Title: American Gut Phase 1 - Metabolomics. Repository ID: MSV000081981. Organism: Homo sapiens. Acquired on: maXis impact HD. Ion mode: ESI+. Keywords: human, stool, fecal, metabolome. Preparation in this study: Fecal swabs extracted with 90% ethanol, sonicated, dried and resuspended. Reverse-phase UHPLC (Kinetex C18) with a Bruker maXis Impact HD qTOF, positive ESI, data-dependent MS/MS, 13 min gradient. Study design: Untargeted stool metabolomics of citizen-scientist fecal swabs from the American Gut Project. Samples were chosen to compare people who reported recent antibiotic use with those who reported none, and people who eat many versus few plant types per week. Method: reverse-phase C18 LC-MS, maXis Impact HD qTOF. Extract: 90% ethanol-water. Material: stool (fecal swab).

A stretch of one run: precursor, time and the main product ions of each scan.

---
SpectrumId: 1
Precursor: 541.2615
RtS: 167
peak_mz: [481.261, 539.266, 541.267]
y: [0.14, 1.00, 0.30]

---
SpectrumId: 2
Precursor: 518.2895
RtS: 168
peak_mz: [89.057, 103.038, 133.082, 134.088, 175.097, 177.108, 221.134, 239.147, 251.146, 265.152, 353.207, 432.842, 503.307, 504.315]
y: [0.54, 0.21, 0.51, 0.10, 0.11, 0.18, 0.09, 0.07, 0.06, 0.09, 0.09, 0.06, 1.00, 0.15]

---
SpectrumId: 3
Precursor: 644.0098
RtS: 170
peak_mz: [230.044, 256.984, 317.265, 343.122, 348.873, 478.983, 629.400, 630.988, 639.219, 640.921, 640.993, 641.250, 641.515, 644.010]
y: [0.07, 0.09, 0.14, 0.07, 0.09, 0.08, 0.09, 0.07, 0.07, 0.08, 0.19, 0.07, 0.18, 1.00]

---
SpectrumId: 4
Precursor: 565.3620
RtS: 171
peak_mz: [89.058, 133.084, 134.087, 175.091, 177.110, 221.135, 265.161, 547.331, 548.338, 549.343, 565.364]
y: [0.39, 0.63, 0.04, 0.04, 0.13, 0.10, 0.05, 1.00, 0.27, 0.08, 0.40]

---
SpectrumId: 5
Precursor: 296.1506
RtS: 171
peak_mz: [89.058, 90.060, 124.074, 130.975, 152.119, 164.068, 165.883, 208.061, 226.043, 230.069, 254.970, 267.879, 294.136, 296.153]
y: [0.09, 0.06, 0.05, 0.07, 0.05, 0.07, 0.06, 0.07, 0.05, 0.07, 0.06, 0.08, 0.06, 1.00]

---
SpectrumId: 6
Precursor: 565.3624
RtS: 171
peak_mz: [89.058, 133.085, 175.096, 177.112, 221.139, 547.333, 548.338, 565.362]
y: [0.43, 0.61, 0.04, 0.18, 0.06, 1.00, 0.26, 0.44]

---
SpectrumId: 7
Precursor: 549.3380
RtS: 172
peak_mz: [87.042, 89.058, 133.085, 134.088, 175.093, 177.110, 178.114, 221.134, 265.161, 283.173, 327.202, 353.223, 503.296, 547.333]
y: [0.07, 0.79, 0.99, 0.12, 0.05, 0.50, 0.11, 0.09, 0.11, 0.07, 0.11, 0.06, 0.07, 1.00]

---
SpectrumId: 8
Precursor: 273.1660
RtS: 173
peak_mz: [89.060, 145.090, 149.092, 158.926, 174.906, 177.127, 181.043, 181.079, 188.985, 209.103, 229.050, 242.112, 249.010, 273.168]
y: [0.14, 0.13, 0.07, 0.08, 0.07, 0.07, 0.10, 0.10, 0.10, 0.09, 0.07, 0.10, 0.09, 1.00]

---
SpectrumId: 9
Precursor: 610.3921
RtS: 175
peak_mz: [89.058, 133.085, 177.111, 591.355, 592.358, 593.367, 608.386, 610.391]
y: [0.19, 0.38, 0.14, 0.41, 0.08, 0.04, 1.00, 0.10]

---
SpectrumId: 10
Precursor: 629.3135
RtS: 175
peak_mz: [89.027, 124.078, 220.929, 301.125, 311.125, 488.894, 544.031, 548.112, 582.528, 592.015, 622.013, 627.320, 627.385, 629.314]
y: [0.07, 0.05, 0.05, 0.06, 0.05, 0.05, 0.05, 0.05, 0.05, 0.05, 0.06, 0.27, 0.05, 1.00]

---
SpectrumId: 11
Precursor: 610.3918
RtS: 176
peak_mz: [89.059, 133.084, 177.110, 591.356, 592.362, 608.383, 610.391]
y: [0.35, 0.28, 0.11, 0.52, 0.14, 1.00, 0.10]

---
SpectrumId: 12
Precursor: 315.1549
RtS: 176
peak_mz: [79.055, 89.059, 90.060, 144.078, 182.072, 188.092, 196.086, 213.966, 218.101, 233.072, 251.044, 255.163, 284.133, 315.159]
y: [0.08, 0.14, 0.08, 0.19, 0.11, 0.11, 0.20, 0.10, 0.11, 0.09, 0.09, 0.09, 0.08, 1.00]

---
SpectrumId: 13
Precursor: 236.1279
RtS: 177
peak_mz: [78.950, 100.074, 101.054, 101.081, 118.083, 170.959, 172.093, 205.055, 211.939, 214.913, 216.942, 218.106, 225.061]
y: [0.09, 1.00, 0.07, 0.27, 0.06, 0.06, 0.08, 0.07, 0.06, 0.09, 0.09, 0.08, 0.05]

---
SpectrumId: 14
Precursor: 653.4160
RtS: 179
peak_mz: [87.043, 89.058, 113.059, 133.085, 134.086, 177.113, 221.139, 265.156, 397.250, 591.355, 635.383, 636.385, 637.389, 653.414]
y: [0.04, 0.49, 0.04, 0.74, 0.05, 0.13, 0.11, 0.04, 0.05, 0.04, 0.82, 0.35, 0.17, 1.00]

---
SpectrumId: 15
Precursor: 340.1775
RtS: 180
peak_mz: [89.057, 90.061, 120.051, 133.084, 144.072, 164.047, 204.046, 231.107, 247.080, 288.888, 315.155, 337.664, 338.167, 340.178]
y: [0.07, 0.02, 0.03, 0.04, 0.03, 0.03, 0.02, 0.04, 0.03, 0.03, 0.03, 0.03, 0.05, 1.00]

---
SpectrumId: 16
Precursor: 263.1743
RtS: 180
peak_mz: [86.094, 87.101, 91.053, 128.106, 129.110, 145.132, 204.137, 205.141, 221.164, 222.162, 245.167, 263.175]
y: [0.34, 0.02, 0.11, 0.29, 0.02, 0.53, 0.16, 0.04, 0.21, 0.04, 0.06, 1.00]

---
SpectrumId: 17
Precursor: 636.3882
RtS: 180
peak_mz: [87.043, 89.058, 131.070, 133.085, 175.096, 177.113, 221.137, 265.164, 266.163, 309.190, 354.216, 485.302, 503.297, 636.396]
y: [0.15, 0.96, 0.11, 1.00, 0.10, 0.41, 0.32, 0.08, 0.08, 0.15, 0.09, 0.12, 0.12, 0.33]

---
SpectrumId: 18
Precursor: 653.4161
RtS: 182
peak_mz: [89.056, 133.086, 163.095, 177.118, 221.138, 265.179, 321.208, 401.749, 405.008, 617.383, 635.379, 636.391, 650.359, 653.414]
y: [0.97, 1.00, 0.21, 0.37, 0.27, 0.26, 0.24, 0.21, 0.24, 0.23, 0.69, 0.48, 0.30, 0.52]

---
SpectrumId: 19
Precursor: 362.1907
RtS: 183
peak_mz: [89.058, 133.082, 146.028, 158.006, 166.089, 189.103, 210.116, 291.202, 293.158, 337.683, 342.000, 357.244, 358.011, 362.191]
y: [0.08, 0.04, 0.03, 0.04, 0.03, 0.03, 0.03, 0.03, 0.03, 0.04, 0.03, 0.03, 0.03, 1.00]

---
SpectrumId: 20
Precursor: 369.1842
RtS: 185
peak_mz: [135.114, 146.065, 188.106, 190.100, 197.020, 254.951, 262.134, 267.175, 282.169, 310.186, 339.012, 357.443, 361.791, 369.182]
y: [0.10, 0.09, 0.14, 0.13, 0.10, 0.12, 0.09, 0.11, 0.11, 0.09, 0.12, 0.10, 0.13, 1.00]

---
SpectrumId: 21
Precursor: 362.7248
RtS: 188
peak_mz: [80.056, 87.042, 89.059, 90.063, 102.022, 102.065, 124.079, 133.083, 146.093, 155.101, 157.099, 164.109, 177.112, 221.136]
y: [0.09, 0.09, 0.89, 0.18, 0.09, 0.08, 0.28, 1.00, 0.11, 0.21, 0.08, 0.22, 0.97, 0.12]

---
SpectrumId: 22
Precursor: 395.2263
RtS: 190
peak_mz: [80.053, 89.057, 90.062, 111.070, 133.086, 144.075, 166.089, 177.112, 178.120, 193.003, 213.113, 221.138, 230.140, 254.140]
y: [0.09, 1.00, 0.17, 0.09, 0.80, 0.33, 0.33, 0.36, 0.18, 0.11, 0.20, 0.30, 0.10, 0.13]

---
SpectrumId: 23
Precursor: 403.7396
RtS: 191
peak_mz: [89.058, 131.070, 133.081, 155.099, 166.089, 177.112, 188.102, 210.118, 232.133, 243.165, 254.145, 384.235, 395.228, 395.724]
y: [0.57, 0.18, 0.91, 0.27, 0.33, 0.63, 1.00, 0.59, 0.39, 0.18, 0.25, 0.46, 0.95, 0.21]

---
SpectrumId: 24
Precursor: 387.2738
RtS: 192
peak_mz: [178.118, 205.131, 206.136]
y: [0.13, 1.00, 0.12]

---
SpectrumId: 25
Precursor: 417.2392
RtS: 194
peak_mz: [80.052, 87.041, 89.058, 133.084, 134.090, 144.077, 155.098, 166.090, 177.110, 178.111, 199.124, 210.115, 261.017, 406.243]
y: [0.11, 0.16, 1.00, 0.74, 0.17, 0.61, 0.31, 0.37, 0.57, 0.08, 0.23, 0.15, 0.09, 0.10]

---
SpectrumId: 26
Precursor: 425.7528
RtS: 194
peak_mz: [87.042, 89.057, 102.066, 133.082, 134.087, 144.076, 166.087, 177.110, 188.108, 210.115, 232.127, 254.137, 417.238, 417.737]
y: [0.24, 1.00, 0.23, 0.84, 0.35, 0.27, 0.75, 0.60, 0.56, 0.38, 0.32, 0.23, 0.98, 0.40]

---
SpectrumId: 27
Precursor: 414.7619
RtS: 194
peak_mz: [89.058, 113.964, 131.069, 133.082, 144.075, 155.100, 177.113, 199.122, 217.084, 221.136, 233.073, 362.239, 413.154, 413.205]
y: [1.00, 0.10, 0.16, 0.67, 0.44, 0.30, 0.63, 0.35, 0.10, 0.33, 0.24, 0.11, 0.10, 0.23]

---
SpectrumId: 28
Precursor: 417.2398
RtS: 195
peak_mz: [80.054, 89.057, 124.082, 131.068, 133.087, 166.089, 177.114, 188.105, 210.114, 221.140, 233.075, 243.162, 309.192, 335.197]
y: [0.12, 1.00, 0.12, 0.16, 0.47, 0.63, 0.49, 0.32, 0.32, 0.43, 0.20, 0.16, 0.25, 0.13]

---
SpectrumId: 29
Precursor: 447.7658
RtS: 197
peak_mz: [89.058, 133.084, 144.075, 166.089, 177.109, 188.103, 199.123, 210.116, 221.138, 232.128, 254.138, 428.269, 439.257, 439.764]
y: [1.00, 0.75, 0.35, 0.29, 0.24, 0.53, 0.13, 0.36, 0.22, 0.33, 0.20, 0.59, 0.59, 0.26]

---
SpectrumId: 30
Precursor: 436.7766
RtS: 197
peak_mz: [89.058, 90.061, 102.066, 133.084, 166.089, 177.110, 188.100, 199.128, 221.136, 232.130, 254.143, 309.193, 428.253, 435.221]
y: [1.00, 0.13, 0.11, 0.57, 0.31, 0.68, 0.28, 0.11, 0.33, 0.12, 0.12, 0.12, 0.15, 0.44]

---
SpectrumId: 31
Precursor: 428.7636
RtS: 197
peak_mz: [80.053, 87.042, 89.058, 90.058, 102.068, 124.081, 133.086, 146.092, 155.096, 168.054, 177.110, 199.197, 309.191, 375.104]
y: [0.21, 0.13, 1.00, 0.08, 0.36, 0.59, 0.97, 0.22, 0.26, 0.09, 0.92, 0.09, 0.10, 0.11]

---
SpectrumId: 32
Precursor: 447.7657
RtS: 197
peak_mz: [89.058, 90.066, 133.087, 144.072, 166.089, 177.109, 178.114, 210.113, 232.136, 254.144, 436.774, 439.259, 439.759, 446.196]
y: [0.48, 0.21, 1.00, 0.38, 0.95, 0.68, 0.23, 0.40, 0.39, 0.41, 0.21, 0.87, 0.44, 0.21]

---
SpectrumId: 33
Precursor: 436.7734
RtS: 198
peak_mz: [80.052, 89.058, 107.068, 133.085, 152.098, 155.096, 161.962, 177.111, 221.138, 222.142, 415.767, 428.252, 431.209, 435.219]
y: [0.21, 1.00, 0.15, 0.82, 0.11, 0.12, 0.11, 0.63, 0.44, 0.11, 0.13, 0.30, 0.20, 0.23]

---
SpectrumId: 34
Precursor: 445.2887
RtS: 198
peak_mz: [89.057, 103.039, 133.085, 134.091, 166.086, 177.111, 188.101, 221.141, 276.158, 309.186, 428.765, 431.195, 439.251, 439.751]
y: [0.29, 0.28, 1.00, 0.25, 0.21, 0.29, 0.48, 0.32, 0.15, 0.17, 0.18, 0.15, 0.27, 0.22]

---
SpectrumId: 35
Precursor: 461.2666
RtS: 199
peak_mz: [87.043, 89.058, 102.067, 133.084, 144.074, 166.089, 177.111, 188.100, 195.126, 210.115, 221.137, 232.128, 265.162, 450.275]
y: [0.10, 1.00, 0.13, 0.86, 0.21, 0.23, 0.23, 0.29, 0.11, 0.11, 0.34, 0.10, 0.10, 0.12]

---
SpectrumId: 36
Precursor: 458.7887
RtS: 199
peak_mz: [87.042, 89.059, 124.080, 133.085, 144.071, 155.101, 166.090, 177.113, 199.124, 210.112, 221.137, 232.129, 450.785, 457.235]
y: [0.13, 0.73, 0.23, 0.86, 0.15, 0.17, 0.28, 0.63, 0.48, 0.12, 0.41, 0.22, 0.22, 1.00]

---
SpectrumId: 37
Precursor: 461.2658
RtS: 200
peak_mz: [89.058, 124.079, 133.082, 144.079, 155.098, 166.090, 175.094, 177.111, 178.116, 188.103, 199.124, 210.116, 221.143, 243.151]
y: [1.00, 0.16, 0.83, 0.52, 0.22, 0.41, 0.17, 0.50, 0.14, 0.25, 0.13, 0.31, 0.25, 0.23]

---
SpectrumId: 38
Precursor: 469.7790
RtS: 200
peak_mz: [89.057, 133.085, 144.077, 166.085, 177.109, 210.116, 232.127, 243.154, 265.164, 276.151, 450.272, 458.782, 461.265, 461.774]
y: [0.95, 1.00, 0.41, 0.23, 0.53, 0.48, 0.25, 0.21, 0.23, 0.25, 0.23, 0.19, 0.60, 0.17]

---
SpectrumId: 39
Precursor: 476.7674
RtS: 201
peak_mz: [87.043, 89.058, 133.089, 137.061, 144.074, 188.098, 195.091, 221.137, 240.107, 254.141, 316.166, 325.140, 468.251, 475.159]
y: [0.36, 0.44, 0.37, 0.48, 0.48, 1.00, 0.37, 0.45, 0.37, 0.88, 0.36, 0.36, 0.53, 0.57]

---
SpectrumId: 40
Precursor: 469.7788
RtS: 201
peak_mz: [89.058, 133.085, 155.099, 166.088, 177.110, 188.100, 199.122, 221.140, 261.139, 445.494, 459.285, 461.263, 461.757, 467.197]
y: [1.00, 0.82, 0.15, 0.14, 0.39, 0.41, 0.13, 0.17, 0.13, 0.13, 0.17, 0.25, 0.13, 0.17]

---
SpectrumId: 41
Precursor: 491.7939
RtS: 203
peak_mz: [89.058, 90.062, 133.083, 144.077, 166.087, 177.110, 188.102, 193.045, 210.116, 232.135, 237.083, 254.143, 483.279, 483.785]
y: [0.94, 0.25, 1.00, 0.27, 0.22, 0.39, 0.39, 0.22, 0.46, 0.42, 0.22, 0.22, 0.99, 0.73]

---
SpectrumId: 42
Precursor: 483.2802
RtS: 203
peak_mz: [89.058, 133.084, 166.088, 177.110, 188.101, 199.124, 221.137, 232.124, 243.148, 265.160, 353.215, 369.732, 472.292, 481.257]
y: [1.00, 0.57, 0.18, 0.43, 0.18, 0.27, 0.14, 0.16, 0.11, 0.10, 0.10, 0.09, 0.09, 0.09]

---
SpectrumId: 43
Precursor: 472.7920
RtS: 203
peak_mz: [80.041, 87.039, 89.056, 102.067, 124.080, 133.085, 146.093, 155.097, 168.109, 177.112, 199.121, 221.133, 237.076, 243.152]
y: [0.11, 0.16, 0.49, 0.42, 0.19, 1.00, 0.19, 0.35, 0.17, 0.44, 0.33, 0.14, 0.35, 0.11]

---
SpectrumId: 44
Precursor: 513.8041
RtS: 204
peak_mz: [89.058, 133.084, 166.090, 174.066, 177.110, 188.103, 210.115, 232.129, 254.142, 276.152, 397.238, 502.816, 505.296, 505.797]
y: [1.00, 0.95, 0.32, 0.13, 0.85, 0.25, 0.26, 0.60, 0.22, 0.30, 0.13, 0.19, 0.73, 0.54]

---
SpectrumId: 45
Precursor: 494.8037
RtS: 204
peak_mz: [89.058, 124.076, 133.084, 146.089, 147.061, 155.098, 177.112, 193.046, 199.126, 221.136, 266.168, 283.183, 353.213, 397.245]
y: [0.93, 0.11, 0.83, 0.09, 0.08, 0.18, 1.00, 0.12, 0.30, 0.25, 0.11, 0.08, 0.11, 0.07]

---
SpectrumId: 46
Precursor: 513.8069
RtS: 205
peak_mz: [89.058, 133.083, 144.076, 166.088, 177.112, 188.100, 210.114, 232.130, 243.148, 254.140, 502.810, 505.290, 505.795, 513.809]
y: [1.00, 0.70, 0.43, 0.29, 0.31, 0.24, 0.44, 0.24, 0.22, 0.51, 0.29, 0.81, 0.42, 0.32]

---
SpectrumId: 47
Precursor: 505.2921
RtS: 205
peak_mz: [87.043, 89.057, 90.062, 133.084, 144.074, 155.100, 166.090, 177.112, 188.104, 210.117, 243.150, 265.166, 305.152, 505.299]
y: [0.15, 0.83, 0.19, 1.00, 0.18, 0.13, 0.43, 0.48, 0.13, 0.18, 0.40, 0.11, 0.11, 0.13]

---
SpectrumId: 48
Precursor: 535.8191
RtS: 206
peak_mz: [89.060, 133.083, 149.022, 177.112, 193.048, 210.117, 232.126, 254.142, 516.311, 524.831, 525.336, 527.306, 527.811, 534.263]
y: [0.60, 1.00, 0.26, 0.40, 0.43, 0.48, 0.34, 0.34, 0.30, 0.48, 0.23, 0.60, 0.87, 0.21]

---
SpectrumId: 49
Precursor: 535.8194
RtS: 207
peak_mz: [89.059, 133.085, 144.075, 177.112, 188.104, 193.050, 210.117, 221.139, 232.129, 524.826, 525.333, 527.302, 527.809, 535.816]
y: [0.53, 1.00, 0.22, 0.48, 0.28, 0.32, 0.40, 0.23, 0.30, 0.28, 0.31, 0.84, 0.52, 0.73]

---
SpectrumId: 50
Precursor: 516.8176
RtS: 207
peak_mz: [89.059, 111.077, 124.080, 133.085, 155.098, 177.112, 193.047, 195.127, 199.126, 238.143, 243.145, 289.037, 327.207, 505.791]
y: [0.49, 0.06, 0.15, 1.00, 0.29, 0.49, 0.29, 0.05, 0.18, 0.05, 0.10, 0.07, 0.07, 0.06]

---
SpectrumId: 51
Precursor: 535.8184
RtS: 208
peak_mz: [89.057, 133.084, 144.081, 177.110, 188.103, 193.048, 210.120, 232.127, 254.144, 276.152, 524.834, 527.299, 527.808, 535.819]
y: [0.53, 1.00, 0.22, 0.53, 0.25, 0.25, 0.37, 0.31, 0.24, 0.41, 0.22, 0.48, 0.28, 0.65]

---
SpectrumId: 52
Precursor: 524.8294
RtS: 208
peak_mz: [89.058, 131.071, 133.083, 155.094, 168.114, 177.109, 188.101, 199.123, 210.117, 221.135, 265.169, 331.167, 516.322, 523.272]
y: [1.00, 0.13, 0.77, 0.15, 0.12, 0.26, 0.13, 0.19, 0.17, 0.35, 0.16, 0.12, 0.15, 0.19]

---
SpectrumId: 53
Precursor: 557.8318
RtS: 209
peak_mz: [89.058, 133.086, 166.090, 177.110, 210.117, 221.137, 232.127, 254.143, 276.159, 546.842, 547.343, 549.321, 549.821, 557.831]
y: [0.53, 0.92, 0.21, 0.64, 0.40, 0.19, 0.19, 0.38, 0.20, 0.28, 0.18, 0.86, 0.62, 1.00]

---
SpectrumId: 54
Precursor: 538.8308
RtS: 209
peak_mz: [80.052, 87.043, 89.058, 102.067, 133.085, 134.090, 155.098, 177.111, 193.045, 199.124, 221.139, 243.149, 265.163, 527.303]
y: [0.14, 0.25, 0.81, 0.26, 1.00, 0.12, 0.22, 0.76, 0.10, 0.24, 0.23, 0.13, 0.32, 0.10]

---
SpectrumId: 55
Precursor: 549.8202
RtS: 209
peak_mz: [89.058, 133.084, 134.087, 144.078, 166.086, 177.112, 178.116, 188.104, 199.124, 210.112, 221.135, 232.132, 237.071, 254.144]
y: [1.00, 0.98, 0.15, 0.36, 0.13, 0.56, 0.12, 0.17, 0.12, 0.17, 0.17, 0.26, 0.12, 0.15]

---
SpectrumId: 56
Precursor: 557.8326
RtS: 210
peak_mz: [89.058, 133.084, 144.074, 166.089, 177.112, 188.104, 210.116, 254.139, 546.841, 549.320, 549.818, 550.327, 555.204, 557.830]
y: [0.85, 1.00, 0.21, 0.25, 0.67, 0.36, 0.32, 0.18, 0.86, 0.96, 0.49, 0.33, 0.28, 0.74]

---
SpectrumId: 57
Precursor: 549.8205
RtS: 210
peak_mz: [89.058, 133.084, 144.075, 166.090, 175.098, 177.110, 188.105, 210.114, 221.138, 232.124, 243.146, 296.187, 539.836, 549.823]
y: [0.92, 1.00, 0.46, 0.38, 0.14, 0.34, 0.26, 0.29, 0.36, 0.14, 0.17, 0.17, 0.14, 0.18]

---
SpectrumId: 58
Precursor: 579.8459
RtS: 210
peak_mz: [89.059, 90.060, 133.084, 166.089, 177.110, 193.050, 232.129, 276.153, 298.171, 563.267, 569.364, 571.332, 571.839, 579.847]
y: [0.34, 0.11, 0.66, 0.15, 0.30, 0.34, 0.24, 0.15, 0.13, 0.15, 0.23, 0.39, 0.24, 1.00]

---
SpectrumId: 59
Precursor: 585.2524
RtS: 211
peak_mz: [582.322, 582.827, 583.326, 585.252]
y: [1.00, 0.58, 0.20, 0.33]

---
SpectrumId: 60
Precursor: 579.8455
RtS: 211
peak_mz: [89.060, 133.085, 134.088, 166.090, 193.047, 221.135, 232.130, 237.073, 254.139, 276.154, 563.268, 568.850, 571.341, 579.840]
y: [0.67, 1.00, 0.15, 0.21, 0.42, 0.24, 0.20, 0.31, 0.16, 0.14, 0.29, 0.23, 0.41, 0.60]

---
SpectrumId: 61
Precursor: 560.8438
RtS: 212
peak_mz: [87.042, 89.058, 102.066, 103.037, 131.069, 133.084, 146.093, 155.098, 164.104, 177.110, 199.127, 243.153, 265.163, 549.807]
y: [0.17, 0.67, 0.15, 0.12, 0.17, 1.00, 0.18, 0.17, 0.17, 0.92, 0.19, 0.24, 0.15, 0.12]

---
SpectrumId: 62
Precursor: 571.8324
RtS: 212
peak_mz: [89.058, 133.084, 134.087, 144.079, 166.089, 177.107, 188.104, 210.113, 221.138, 232.129, 254.137, 287.144, 502.256, 568.801]
y: [0.90, 1.00, 0.20, 0.24, 0.27, 0.31, 0.39, 0.15, 0.38, 0.18, 0.17, 0.15, 0.11, 0.17]

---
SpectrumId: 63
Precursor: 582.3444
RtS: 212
peak_mz: [89.059, 133.084, 134.086, 155.100, 166.086, 177.115, 188.101, 199.122, 210.117, 221.138, 265.169, 571.827, 579.841, 580.348]
y: [0.95, 1.00, 0.21, 0.21, 0.22, 0.42, 0.13, 0.14, 0.18, 0.50, 0.17, 0.19, 0.18, 0.23]

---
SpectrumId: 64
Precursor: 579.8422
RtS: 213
peak_mz: [80.054, 89.059, 133.085, 144.079, 155.098, 177.110, 199.118, 221.137, 243.151, 265.163, 309.186, 560.339, 571.849, 579.837]
y: [0.11, 1.00, 0.67, 0.16, 0.18, 0.51, 0.12, 0.27, 0.21, 0.25, 0.10, 0.12, 0.16, 0.19]

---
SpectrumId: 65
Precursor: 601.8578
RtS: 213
peak_mz: [89.059, 133.084, 144.073, 166.085, 177.112, 232.127, 265.164, 479.233, 590.864, 591.373, 593.342, 593.845, 599.386, 601.861]
y: [0.28, 0.64, 0.15, 0.16, 0.59, 0.15, 0.22, 0.13, 0.26, 0.23, 0.42, 0.30, 0.50, 1.00]

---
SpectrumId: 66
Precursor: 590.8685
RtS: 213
peak_mz: [87.043, 89.059, 133.084, 166.092, 177.110, 188.107, 210.119, 221.140, 232.126, 243.150, 276.152, 309.197, 589.313, 590.871]
y: [0.26, 1.00, 0.70, 0.55, 0.82, 0.17, 0.20, 0.18, 0.20, 0.20, 0.21, 0.18, 0.86, 0.18]

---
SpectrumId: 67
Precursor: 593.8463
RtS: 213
peak_mz: [87.043, 89.058, 124.082, 133.084, 144.077, 166.090, 177.110, 188.102, 232.124, 243.151, 254.141, 276.155, 590.872, 591.368]
y: [0.11, 0.58, 0.09, 1.00, 0.22, 0.41, 0.40, 0.16, 0.10, 0.12, 0.13, 0.09, 0.19, 0.09]

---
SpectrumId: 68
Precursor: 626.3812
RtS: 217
peak_mz: [89.057, 133.085, 155.098, 177.112, 221.138, 265.159, 541.011, 622.027, 623.034, 624.036]
y: [0.09, 0.13, 0.05, 0.16, 0.10, 0.05, 0.05, 0.05, 1.00, 0.21]

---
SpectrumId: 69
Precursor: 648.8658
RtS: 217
peak_mz: [133.085, 177.110, 193.048, 210.120, 232.127, 237.073, 325.120, 484.275, 637.369, 637.878, 645.891, 646.388, 646.892, 648.867]
y: [0.30, 0.23, 0.28, 0.30, 0.15, 0.17, 0.07, 0.08, 0.14, 0.10, 0.72, 0.34, 0.21, 1.00]

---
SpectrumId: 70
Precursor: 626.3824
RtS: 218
peak_mz: [89.059, 133.085, 177.111, 221.139, 243.154, 541.013, 623.031, 624.032]
y: [0.07, 0.15, 0.07, 0.04, 0.05, 0.07, 1.00, 0.32]

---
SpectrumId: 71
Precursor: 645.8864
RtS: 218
peak_mz: [89.059, 102.069, 124.079, 133.085, 144.076, 177.112, 221.132, 265.160, 276.153, 439.289, 635.384, 637.874, 644.005, 645.893]
y: [0.72, 0.25, 0.28, 0.91, 0.33, 0.49, 0.30, 0.25, 0.27, 0.27, 0.31, 0.28, 0.25, 1.00]

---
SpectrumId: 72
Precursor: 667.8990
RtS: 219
peak_mz: [89.057, 133.085, 144.076, 177.111, 182.978, 193.047, 276.150, 656.903, 659.381, 659.896, 665.420, 665.923, 666.346, 667.899]
y: [0.37, 0.64, 0.22, 0.47, 0.14, 0.27, 0.16, 0.51, 0.29, 0.36, 0.66, 0.41, 0.15, 1.00]

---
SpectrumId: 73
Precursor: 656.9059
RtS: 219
peak_mz: [89.058, 90.064, 131.070, 133.083, 177.107, 188.102, 221.138, 234.128, 254.144, 265.175, 353.226, 386.226, 655.343, 656.913]
y: [0.43, 0.12, 0.15, 1.00, 0.35, 0.23, 0.17, 0.13, 0.19, 0.12, 0.18, 0.14, 0.31, 0.33]

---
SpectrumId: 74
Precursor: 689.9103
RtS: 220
peak_mz: [87.041, 89.058, 131.068, 177.111, 232.132, 668.009, 678.920, 679.472, 679.925, 681.396, 681.899, 687.429, 687.934, 689.915]
y: [0.15, 0.56, 0.15, 0.23, 0.23, 0.21, 0.17, 0.24, 0.15, 0.21, 0.27, 0.36, 0.32, 1.00]

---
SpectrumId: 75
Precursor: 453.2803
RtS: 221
peak_mz: [89.059, 98.063, 102.066, 124.078, 133.083, 134.091, 146.093, 155.101, 177.111, 188.103, 199.122, 221.137, 254.146, 359.250]
y: [0.68, 0.13, 0.20, 0.38, 1.00, 0.14, 0.22, 0.19, 0.35, 0.19, 0.23, 0.23, 0.16, 0.12]

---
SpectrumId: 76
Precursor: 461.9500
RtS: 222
peak_mz: [87.041, 89.058, 102.067, 124.079, 131.070, 133.084, 146.094, 155.098, 164.102, 166.088, 177.111, 221.135, 232.127, 250.797]
y: [0.09, 1.00, 0.46, 0.55, 0.16, 0.84, 0.18, 0.39, 0.12, 0.25, 0.44, 0.30, 0.10, 0.09]

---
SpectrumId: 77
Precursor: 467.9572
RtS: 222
peak_mz: [89.059, 102.065, 133.085, 134.088, 144.076, 146.094, 161.065, 166.087, 177.109, 188.110, 195.121, 199.122, 221.138, 265.152]
y: [1.00, 0.17, 0.76, 0.15, 0.15, 0.36, 0.14, 0.30, 0.54, 0.17, 0.16, 0.21, 0.49, 0.15]

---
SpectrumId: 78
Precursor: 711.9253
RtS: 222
peak_mz: [87.045, 89.059, 122.063, 133.085, 177.110, 341.180, 361.219, 371.242, 560.358, 681.400, 693.415, 703.415, 709.962, 711.932]
y: [0.21, 0.38, 0.18, 1.00, 0.37, 0.16, 0.19, 0.18, 0.17, 0.16, 0.16, 0.32, 0.34, 0.57]

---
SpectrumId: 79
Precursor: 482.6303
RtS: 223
peak_mz: [89.057, 102.067, 124.081, 131.068, 133.086, 134.087, 166.091, 177.113, 199.092, 199.123, 221.137, 232.140, 254.141, 256.158]
y: [0.64, 0.55, 0.30, 0.15, 1.00, 0.19, 0.25, 0.69, 0.13, 0.15, 0.36, 0.17, 0.19, 0.13]

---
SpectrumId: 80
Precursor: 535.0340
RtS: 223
peak_mz: [99.987, 154.942, 188.072, 199.121, 260.992, 283.887, 302.991, 348.974, 356.107, 463.237, 482.275, 532.254, 533.038, 535.031]
y: [0.10, 0.10, 0.15, 0.09, 0.09, 0.09, 0.42, 0.38, 0.10, 0.11, 0.09, 0.15, 0.10, 1.00]

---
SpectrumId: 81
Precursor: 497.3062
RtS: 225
peak_mz: [80.055, 89.058, 90.062, 102.064, 124.080, 133.084, 144.075, 166.091, 177.112, 188.101, 213.171, 221.139, 232.129, 349.189]
y: [0.22, 1.00, 0.13, 0.11, 0.21, 0.82, 0.15, 0.24, 0.63, 0.23, 0.11, 0.33, 0.24, 0.15]

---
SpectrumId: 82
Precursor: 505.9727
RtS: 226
peak_mz: [80.052, 87.042, 89.059, 102.066, 124.079, 133.085, 134.087, 144.075, 155.098, 168.106, 177.112, 210.115, 221.135, 503.266]
y: [0.18, 0.28, 0.69, 0.27, 0.47, 1.00, 0.16, 0.35, 0.50, 0.28, 0.79, 0.18, 0.21, 0.19]

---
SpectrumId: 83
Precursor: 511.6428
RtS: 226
peak_mz: [89.058, 102.067, 124.081, 133.085, 144.076, 146.093, 177.110, 188.102, 199.122, 210.114, 221.138, 232.130, 235.794, 254.137]
y: [0.65, 0.18, 0.31, 1.00, 0.37, 0.26, 0.78, 0.24, 0.36, 0.15, 0.35, 0.22, 0.18, 0.21]

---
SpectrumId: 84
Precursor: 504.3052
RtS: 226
peak_mz: [80.055, 87.040, 89.058, 102.065, 124.080, 131.070, 133.084, 146.092, 166.091, 168.111, 175.102, 177.110, 199.122, 221.140]
y: [0.14, 0.26, 0.97, 0.51, 0.25, 0.21, 1.00, 0.41, 0.14, 0.14, 0.11, 0.55, 0.30, 0.27]

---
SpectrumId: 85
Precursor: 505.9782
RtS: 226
peak_mz: [80.053, 87.042, 89.058, 102.064, 124.080, 133.085, 146.094, 155.099, 177.112, 195.091, 199.124, 221.141, 232.131, 243.152]
y: [0.16, 0.20, 1.00, 0.21, 0.27, 0.80, 0.15, 0.60, 0.93, 0.13, 0.42, 0.26, 0.14, 0.13]

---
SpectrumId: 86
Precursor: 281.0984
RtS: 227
peak_mz: [80.949, 95.085, 116.004, 137.961, 148.036, 184.169, 191.145, 199.131, 219.050, 221.080, 240.067, 254.939, 258.111, 281.098]
y: [0.12, 0.10, 0.11, 0.10, 0.10, 0.10, 0.11, 0.08, 0.13, 0.13, 0.15, 0.11, 0.11, 1.00]

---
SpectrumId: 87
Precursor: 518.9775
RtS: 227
peak_mz: [80.054, 89.058, 111.072, 117.088, 133.085, 134.094, 144.074, 155.094, 166.088, 177.110, 199.123, 221.132, 254.144, 278.340]
y: [0.21, 0.53, 0.11, 0.14, 1.00, 0.11, 0.19, 0.16, 0.22, 0.48, 0.09, 0.17, 0.10, 0.10]

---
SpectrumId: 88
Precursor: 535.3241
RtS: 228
peak_mz: [87.042, 89.058, 102.066, 124.080, 133.084, 144.076, 146.092, 155.099, 164.106, 166.087, 177.111, 199.120, 210.109, 221.136]
y: [0.30, 0.86, 0.26, 0.21, 0.52, 0.21, 0.40, 0.33, 0.18, 0.16, 1.00, 0.16, 0.14, 0.36]

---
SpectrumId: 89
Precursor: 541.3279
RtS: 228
peak_mz: [87.043, 89.057, 102.065, 117.091, 124.078, 133.083, 155.099, 166.088, 168.107, 177.110, 188.102, 199.125, 221.137, 276.157]
y: [0.19, 0.85, 0.19, 0.15, 0.40, 1.00, 0.18, 0.24, 0.20, 0.74, 0.29, 0.36, 0.31, 0.19]

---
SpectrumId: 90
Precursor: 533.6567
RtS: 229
peak_mz: [80.055, 89.058, 117.091, 131.073, 133.084, 146.093, 155.099, 164.101, 177.110, 188.106, 199.125, 221.137, 243.153, 531.170]
y: [0.08, 0.70, 0.10, 0.10, 1.00, 0.20, 0.09, 0.10, 0.43, 0.08, 0.15, 0.22, 0.09, 0.14]

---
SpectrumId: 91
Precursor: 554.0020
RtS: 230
peak_mz: [89.058, 102.064, 133.083, 134.088, 155.097, 166.089, 177.111, 199.124, 212.128, 221.138, 232.130, 254.146, 287.174, 309.173]
y: [1.00, 0.18, 0.80, 0.13, 0.24, 0.20, 0.69, 0.25, 0.14, 0.31, 0.17, 0.35, 0.13, 0.15]
